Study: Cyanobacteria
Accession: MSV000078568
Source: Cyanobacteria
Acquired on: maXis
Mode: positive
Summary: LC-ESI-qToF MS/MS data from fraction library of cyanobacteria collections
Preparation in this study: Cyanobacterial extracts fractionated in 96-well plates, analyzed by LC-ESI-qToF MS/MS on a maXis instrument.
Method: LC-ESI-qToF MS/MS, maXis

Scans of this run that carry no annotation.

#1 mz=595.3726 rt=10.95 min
{158.966 ... 62%; 184.890 ... 51%; 226.947 ... 57%; 252.883 ... 46%; 309.338 ... 39%; 388.847 ... 45%; 456.323 ... 51%; 509.271 ... 49%; 525.284 ... 100%; 591.965 ... 45%}

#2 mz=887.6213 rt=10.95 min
{158.960 ... 14%; 226.951 ... 33%; 362.926 ... 12%; 402.784 ... 11%; 430.911 ... 11%; 455.312 ... 100%; 456.319 ... 19%; 494.566 ... 24%; 640.413 ... 11%; 884.582 ... 10%}

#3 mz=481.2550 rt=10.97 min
{149.021 ... 42%; 240.267 ... 23%; 257.303 ... 35%; 315.158 ... 38%; 403.379 ... 24%; 420.237 ... 25%; 434.375 ... 37%; 441.297 ... 100%; 442.309 ... 38%; 465.353 ... 23%}

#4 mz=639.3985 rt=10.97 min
{147.047 ... 10%; 226.951 ... 20%; 282.282 ... 11%; 362.930 ... 10%; 391.185 ... 10%; 569.319 ... 17%; 570.322 ... 16%; 636.684 ... 10%; 637.403 ... 12%; 639.405 ... 100%}

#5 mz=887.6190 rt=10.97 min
{158.964 ... 19%; 226.954 ... 23%; 268.957 ... 11%; 455.313 ... 100%; 456.315 ... 46%; 457.322 ... 18%; 494.577 ... 26%; 714.473 ... 14%; 816.270 ... 13%; 885.108 ... 19%}

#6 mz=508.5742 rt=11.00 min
{185.884 ... 4%; 226.949 ... 6%; 254.281 ... 6%; 270.313 ... 8%; 271.332 ... 4%; 441.302 ... 7%; 442.294 ... 6%; 492.553 ... 4%; 506.570 ... 6%; 508.579 ... 100%}

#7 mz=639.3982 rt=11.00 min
{129.925 ... 73%; 226.952 ... 100%; 242.935 ... 66%; 265.965 ... 65%; 362.919 ... 68%; 363.936 ... 70%; 377.192 ... 68%; 430.909 ... 71%; 459.805 ... 65%; 569.318 ... 77%}

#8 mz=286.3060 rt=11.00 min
{93.067 ... 9%; 191.174 ... 7%; 196.977 ... 7%; 216.975 ... 8%; 228.869 ... 9%; 231.872 ... 11%; 243.193 ... 9%; 243.882 ... 10%; 284.293 ... 9%; 286.309 ... 100%}

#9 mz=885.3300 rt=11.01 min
{226.953 ... 19%; 362.931 ... 19%; 430.920 ... 12%; 438.326 ... 12%; 452.515 ... 17%; 455.312 ... 100%; 456.316 ... 44%; 494.565 ... 31%; 495.567 ... 13%; 498.887 ... 13%}

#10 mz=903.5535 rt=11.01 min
{158.964 ... 11%; 226.952 ... 100%; 227.958 ... 19%; 362.923 ... 30%; 430.914 ... 14%; 438.518 ... 12%; 467.846 ... 8%; 566.885 ... 8%; 634.883 ... 8%; 903.563 ... 18%}

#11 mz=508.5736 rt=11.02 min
{191.034 ... 4%; 214.260 ... 4%; 216.913 ... 5%; 218.126 ... 5%; 262.865 ... 4%; 271.145 ... 4%; 438.243 ... 6%; 441.300 ... 5%; 506.533 ... 9%; 508.581 ... 100%}

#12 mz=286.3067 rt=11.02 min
{172.940 ... 6%; 185.122 ... 7%; 194.008 ... 5%; 215.062 ... 4%; 219.064 ... 5%; 240.278 ... 5%; 243.892 ... 5%; 245.879 ... 7%; 284.290 ... 10%; 286.310 ... 100%}

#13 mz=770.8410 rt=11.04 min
{226.951 ... 88%; 294.939 ... 23%; 362.926 ... 79%; 430.912 ... 72%; 469.928 ... 28%; 498.898 ... 62%; 566.887 ... 54%; 634.876 ... 100%; 702.858 ... 56%; 704.866 ... 21%}

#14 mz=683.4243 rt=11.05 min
{158.963 ... 12%; 226.951 ... 13%; 362.929 ... 12%; 504.313 ... 9%; 566.887 ... 12%; 598.911 ... 10%; 613.338 ... 17%; 624.846 ... 9%; 634.871 ... 9%; 683.434 ... 100%}

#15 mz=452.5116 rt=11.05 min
{226.958 ... 16%; 239.153 ... 19%; 282.985 ... 19%; 325.165 ... 17%; 339.855 ... 19%; 352.164 ... 20%; 393.205 ... 18%; 410.344 ... 23%; 450.371 ... 19%; 452.516 ... 100%}

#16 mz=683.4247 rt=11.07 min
{169.019 ... 8%; 226.949 ... 19%; 320.865 ... 8%; 371.172 ... 9%; 598.921 ... 10%; 613.337 ... 13%; 615.339 ... 8%; 619.529 ... 8%; 681.397 ... 12%; 683.434 ... 100%}

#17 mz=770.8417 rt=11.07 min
{158.964 ... 19%; 226.952 ... 100%; 362.928 ... 34%; 430.913 ... 23%; 431.916 ... 18%; 494.574 ... 17%; 498.900 ... 30%; 634.887 ... 61%; 702.861 ... 26%; 770.853 ... 23%}

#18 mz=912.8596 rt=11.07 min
{226.954 ... 11%; 362.927 ... 4%; 480.565 ... 5%; 494.565 ... 100%; 495.569 ... 35%; 496.569 ... 10%; 910.815 ... 4%}

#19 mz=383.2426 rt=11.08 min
{203.082 ... 11%; 245.133 ... 8%; 259.151 ... 7%; 315.211 ... 13%; 316.211 ... 9%; 317.211 ... 11%; 342.222 ... 100%; 343.226 ... 27%; 344.218 ... 56%; 345.222 ... 15%}

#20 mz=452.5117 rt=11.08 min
{187.039 ... 12%; 329.168 ... 12%; 384.963 ... 14%; 386.268 ... 14%; 391.216 ... 12%; 420.261 ... 15%; 420.775 ... 18%; 425.266 ... 12%; 450.738 ... 12%; 452.517 ... 100%}

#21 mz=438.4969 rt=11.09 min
{214.255 ... 100%; 218.920 ... 57%; 233.080 ... 55%; 242.288 ... 55%; 270.313 ... 78%; 329.139 ... 62%; 331.172 ... 60%; 371.151 ... 55%; 415.825 ... 78%; 436.227 ... 52%}

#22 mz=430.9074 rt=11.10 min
{52.986 ... 5%; 127.158 ... 5%; 138.862 ... 5%; 149.022 ... 5%; 153.096 ... 5%; 158.964 ... 15%; 160.984 ... 5%; 226.951 ... 100%; 415.248 ... 10%; 429.321 ... 30%}

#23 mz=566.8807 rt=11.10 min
{158.964 ... 41%; 226.950 ... 51%; 252.878 ... 28%; 268.301 ... 33%; 294.935 ... 38%; 362.927 ... 100%; 430.914 ... 80%; 565.279 ... 25%; 565.333 ... 45%; 565.369 ... 23%}

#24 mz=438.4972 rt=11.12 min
{185.889 ... 2%; 214.250 ... 4%; 216.093 ... 2%; 242.281 ... 1%; 243.280 ... 2%; 267.145 ... 2%; 301.177 ... 2%; 390.677 ... 2%; 406.210 ... 3%; 438.503 ... 100%}

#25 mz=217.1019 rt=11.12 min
{99.064 ... 4%; 155.005 ... 3%; 202.114 ... 3%; 215.094 ... 3%; 215.124 ... 10%; 217.104 ... 100%}

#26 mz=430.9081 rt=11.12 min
{129.988 ... 9%; 158.964 ... 15%; 181.072 ... 6%; 184.894 ... 9%; 226.951 ... 100%; 311.299 ... 9%; 362.920 ... 8%; 429.173 ... 16%; 429.226 ... 7%; 429.316 ... 14%}

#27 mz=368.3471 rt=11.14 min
{184.889 ... 12%; 282.316 ... 85%; 283.318 ... 15%; 301.171 ... 14%; 308.329 ... 10%; 326.339 ... 36%; 327.339 ... 22%; 328.359 ... 13%; 353.147 ... 8%; 368.351 ... 100%}

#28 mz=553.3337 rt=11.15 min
{441.213 ... 13%; 442.222 ... 5%; 497.280 ... 100%; 498.281 ... 28%; 499.292 ... 7%; 550.567 ... 6%; 550.623 ... 13%; 551.351 ... 32%; 551.592 ... 7%; 551.823 ... 6%}

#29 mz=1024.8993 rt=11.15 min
{157.103 ... 5%; 226.953 ... 7%; 430.903 ... 7%; 493.452 ... 5%; 494.563 ... 100%; 495.565 ... 40%; 496.574 ... 11%; 497.579 ... 6%; 969.839 ... 6%; 1022.711 ... 7%}

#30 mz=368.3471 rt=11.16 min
{252.876 ... 4%; 282.315 ... 72%; 283.318 ... 19%; 298.308 ... 5%; 308.334 ... 10%; 324.326 ... 4%; 326.341 ... 52%; 327.346 ... 13%; 368.351 ... 100%}

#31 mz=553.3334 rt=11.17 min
{158.962 ... 15%; 199.095 ... 11%; 265.962 ... 13%; 298.342 ... 11%; 441.214 ... 16%; 497.279 ... 86%; 498.277 ... 32%; 499.282 ... 20%; 550.620 ... 20%; 551.354 ... 100%}

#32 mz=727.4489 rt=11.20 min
{152.112 ... 58%; 158.964 ... 63%; 226.954 ... 100%; 231.160 ... 62%; 252.881 ... 86%; 262.839 ... 70%; 265.969 ... 92%; 520.953 ... 64%; 521.390 ... 60%; 594.428 ... 63%}

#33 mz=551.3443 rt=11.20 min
{151.113 ... 21%; 169.197 ... 18%; 241.201 ... 22%; 369.145 ... 21%; 425.211 ... 23%; 464.518 ... 21%; 481.263 ... 100%; 508.552 ... 19%; 549.336 ... 26%; 549.477 ... 19%}

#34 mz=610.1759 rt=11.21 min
{147.065 ... 12%; 200.956 ... 9%; 221.083 ... 21%; 239.092 ... 13%; 267.001 ... 16%; 281.052 ... 22%; 355.072 ... 100%; 356.070 ... 27%; 357.069 ... 15%; 415.035 ... 9%}

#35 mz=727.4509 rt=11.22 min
{158.965 ... 18%; 216.923 ... 13%; 252.876 ... 12%; 265.959 ... 12%; 272.984 ... 10%; 277.172 ... 9%; 494.577 ... 9%; 683.422 ... 11%; 724.001 ... 10%; 727.461 ... 100%}

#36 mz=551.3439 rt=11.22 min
{226.952 ... 56%; 281.213 ... 63%; 282.314 ... 72%; 283.322 ... 55%; 298.309 ... 65%; 481.256 ... 97%; 503.009 ... 51%; 548.468 ... 51%; 548.573 ... 49%; 549.580 ... 100%}

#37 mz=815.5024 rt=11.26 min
{184.895 ... 12%; 226.952 ... 27%; 282.191 ... 15%; 405.128 ... 14%; 407.242 ... 13%; 430.914 ... 13%; 460.304 ... 14%; 679.948 ... 14%; 730.414 ... 17%; 815.513 ... 100%}

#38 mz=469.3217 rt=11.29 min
{129.986 ... 10%; 200.949 ... 11%; 265.960 ... 31%; 283.176 ... 10%; 424.261 ... 10%; 466.530 ... 21%; 467.108 ... 29%; 467.242 ... 12%; 467.508 ... 14%; 469.327 ... 100%}

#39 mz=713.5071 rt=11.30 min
{223.154 ... 7%; 226.951 ... 15%; 368.935 ... 9%; 430.926 ... 10%; 441.300 ... 8%; 475.311 ... 6%; 497.937 ... 7%; 663.443 ... 6%; 711.433 ... 34%; 713.516 ... 100%}

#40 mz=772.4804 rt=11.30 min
{158.964 ... 32%; 226.952 ... 100%; 362.924 ... 35%; 430.916 ... 48%; 469.927 ... 17%; 494.566 ... 25%; 498.900 ... 49%; 566.891 ... 28%; 634.878 ... 23%; 772.490 ... 91%}

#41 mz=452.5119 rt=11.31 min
{288.161 ... 75%; 299.938 ... 66%; 320.854 ... 67%; 369.203 ... 79%; 395.349 ... 66%; 404.951 ... 100%; 414.049 ... 84%; 427.452 ... 75%; 449.265 ... 67%; 450.175 ... 75%}

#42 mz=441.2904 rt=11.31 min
{158.968 ... 7%; 252.097 ... 7%; 309.124 ... 12%; 382.370 ... 7%; 407.216 ... 9%; 438.235 ... 19%; 438.501 ... 100%; 439.233 ... 14%; 439.505 ... 65%; 441.297 ... 94%}

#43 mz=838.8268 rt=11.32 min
{226.953 ... 100%; 227.959 ... 16%; 362.928 ... 24%; 430.917 ... 43%; 537.913 ... 19%; 566.893 ... 20%; 696.462 ... 16%; 702.863 ... 32%; 770.842 ... 19%; 772.496 ... 17%}

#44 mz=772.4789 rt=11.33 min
{158.966 ... 21%; 226.952 ... 100%; 227.952 ... 23%; 265.967 ... 21%; 362.923 ... 22%; 430.912 ... 28%; 498.902 ... 58%; 566.900 ... 36%; 770.844 ... 22%; 772.486 ... 70%}

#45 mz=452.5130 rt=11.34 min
{123.122 ... 2%; 188.105 ... 2%; 225.013 ... 3%; 240.269 ... 3%; 254.292 ... 2%; 413.269 ... 3%; 419.274 ... 2%; 421.739 ... 3%; 435.207 ... 2%; 452.519 ... 100%}

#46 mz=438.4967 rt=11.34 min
{60.002 ... 6%; 280.253 ... 8%; 282.319 ... 6%; 286.309 ... 6%; 301.176 ... 5%; 307.126 ... 6%; 330.187 ... 6%; 369.169 ... 6%; 399.200 ... 6%; 438.501 ... 100%}

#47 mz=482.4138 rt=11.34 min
{151.111 ... 15%; 268.301 ... 67%; 269.301 ... 22%; 286.312 ... 25%; 441.299 ... 43%; 442.301 ... 17%; 464.413 ... 16%; 465.417 ... 10%; 480.542 ... 34%; 482.420 ... 100%}

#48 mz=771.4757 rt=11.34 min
{158.964 ... 20%; 226.951 ... 100%; 265.962 ... 13%; 362.925 ... 28%; 430.916 ... 41%; 469.924 ... 14%; 498.905 ... 18%; 566.888 ... 20%; 634.876 ... 20%; 702.859 ... 15%}

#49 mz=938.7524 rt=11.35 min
{226.952 ... 100%; 247.981 ... 10%; 441.296 ... 11%; 494.567 ... 94%; 495.568 ... 20%; 498.900 ... 14%; 522.597 ... 45%; 540.893 ... 17%; 566.889 ... 12%; 702.867 ... 14%}

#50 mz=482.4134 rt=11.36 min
{151.113 ... 12%; 179.106 ... 30%; 268.300 ... 100%; 269.304 ... 18%; 270.318 ... 11%; 286.310 ... 28%; 441.295 ... 35%; 464.412 ... 27%; 466.427 ... 11%; 480.550 ... 47%}

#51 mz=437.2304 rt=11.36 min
{184.890 ... 6%; 212.243 ... 5%; 232.888 ... 5%; 242.253 ... 6%; 277.289 ... 5%; 301.175 ... 6%; 357.157 ... 6%; 405.733 ... 7%; 435.211 ... 6%; 437.236 ... 100%}

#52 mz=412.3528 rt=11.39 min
{119.088 ... 49%; 141.989 ... 47%; 158.968 ... 100%; 200.102 ... 51%; 209.046 ... 48%; 244.928 ... 46%; 258.275 ... 51%; 315.144 ... 44%; 338.247 ... 58%; 365.172 ... 44%}

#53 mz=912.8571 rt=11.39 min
{197.972 ... 6%; 226.951 ... 24%; 228.153 ... 5%; 265.960 ... 7%; 301.173 ... 7%; 494.565 ... 100%; 495.572 ... 37%; 498.902 ... 10%; 526.347 ... 6%; 909.638 ... 7%}

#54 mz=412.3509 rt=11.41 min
{146.095 ... 74%; 172.115 ... 65%; 226.772 ... 69%; 227.213 ... 67%; 243.091 ... 95%; 288.036 ... 62%; 294.951 ... 62%; 345.115 ... 78%; 373.252 ... 81%; 410.443 ... 100%}

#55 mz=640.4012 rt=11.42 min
{265.969 ... 48%; 284.339 ... 51%; 287.148 ... 47%; 371.164 ... 45%; 401.934 ... 100%; 569.318 ... 72%; 570.341 ... 74%; 571.355 ... 50%; 571.474 ... 46%; 637.368 ... 87%}

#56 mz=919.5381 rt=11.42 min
{226.952 ... 100%; 362.932 ... 69%; 430.910 ... 97%; 495.566 ... 52%; 735.879 ... 39%; 812.827 ... 39%; 855.849 ... 53%; 859.539 ... 63%; 885.617 ... 39%; 919.551 ... 79%}

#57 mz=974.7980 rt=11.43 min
{226.951 ... 100%; 265.958 ... 25%; 362.925 ... 15%; 430.915 ... 36%; 566.884 ... 16%; 605.910 ... 15%; 702.863 ... 42%; 703.876 ... 16%; 770.850 ... 26%; 838.837 ... 23%}

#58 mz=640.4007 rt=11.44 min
{171.064 ... 57%; 283.259 ... 56%; 301.175 ... 57%; 362.922 ... 81%; 512.940 ... 58%; 569.319 ... 100%; 570.316 ... 60%; 571.324 ... 66%; 637.470 ... 87%; 637.676 ... 57%}

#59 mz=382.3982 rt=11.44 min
{112.032 ... 7%; 158.152 ... 6%; 176.067 ... 7%; 215.047 ... 7%; 273.171 ... 6%; 300.131 ... 10%; 340.358 ... 7%; 342.215 ... 7%; 345.148 ... 7%; 382.403 ... 100%}

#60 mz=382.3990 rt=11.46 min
{116.107 ... 68%; 158.152 ... 100%; 158.968 ... 71%; 184.884 ... 71%; 195.124 ... 78%; 226.959 ... 71%; 313.179 ... 62%; 315.190 ... 62%; 324.326 ... 74%; 365.381 ... 61%}
